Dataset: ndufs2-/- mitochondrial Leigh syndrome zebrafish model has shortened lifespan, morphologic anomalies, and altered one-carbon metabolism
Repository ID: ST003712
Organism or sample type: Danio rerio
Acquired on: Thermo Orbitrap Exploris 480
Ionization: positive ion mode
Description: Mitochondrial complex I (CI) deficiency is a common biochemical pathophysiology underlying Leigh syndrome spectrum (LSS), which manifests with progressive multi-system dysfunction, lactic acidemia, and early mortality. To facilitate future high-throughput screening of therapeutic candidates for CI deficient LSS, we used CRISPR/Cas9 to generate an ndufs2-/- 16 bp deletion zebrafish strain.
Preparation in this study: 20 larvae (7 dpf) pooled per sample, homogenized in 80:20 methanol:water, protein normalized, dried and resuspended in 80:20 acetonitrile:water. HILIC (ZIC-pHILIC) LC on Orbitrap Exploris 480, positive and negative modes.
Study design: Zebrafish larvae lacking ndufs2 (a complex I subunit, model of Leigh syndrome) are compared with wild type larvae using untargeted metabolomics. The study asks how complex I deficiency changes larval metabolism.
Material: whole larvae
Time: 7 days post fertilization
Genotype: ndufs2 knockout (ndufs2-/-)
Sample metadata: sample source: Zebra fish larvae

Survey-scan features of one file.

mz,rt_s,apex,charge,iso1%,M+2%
690.508,179,8.4e4,-,-,-
102.092,180,1.6e5,-,-,-
179.111,180,1.5e5,-,-,-
125.071,182,1.9e5,-,-,-
273.168,182,1.1e5,-,-,-
171.113,183,1.6e6,-,-,-
198.161,183,1.3e6,-,-,-
760.609,183,3.5e5,1,56,-
302.306,183,3.0e5,-,-,-
246.243,183,1.5e5,-,-,-
232.119,183,1.4e5,-,-,-
741.532,183,1.3e5,-,-,-
780.592,183,1.1e5,-,-,-
806.608,183,1.1e5,-,-,-
232.145,183,8.8e4,-,-,-
113.071,185,1.2e5,-,-,-
111.056,186,2.7e5,-,-,-
164.092,187,7.8e5,-,-,-
149.024,187,1.4e5,-,-,-
772.275,187,9.0e4,-,-,-
270.149,189,8.4e4,-,-,-
761.567,190,2.6e5,-,-,-
88.112,192,2.7e5,-,-,-
286.311,192,2.4e5,-,-,-
113.116,192,2.3e5,-,-,-
168.077,192,1.3e5,-,-,-
274.075,192,1.3e5,-,-,-
251.186,192,1.1e5,-,-,-
838.609,192,9.3e4,-,-,-
818.571,192,8.1e4,-,-,-
144.066,193,1.1e6,1,6,-
208.119,193,4.3e5,-,-,-
144.983,193,2.9e5,-,-,-
242.285,193,1.9e5,-,-,-
194.118,193,1.6e5,-,-,-
190.108,193,1.3e5,-,-,-
803.484,193,1.1e5,-,-,-
703.549,193,8.2e4,-,-,-
162.077,195,8.2e5,-,-,-
230.141,195,4.3e5,-,-,-
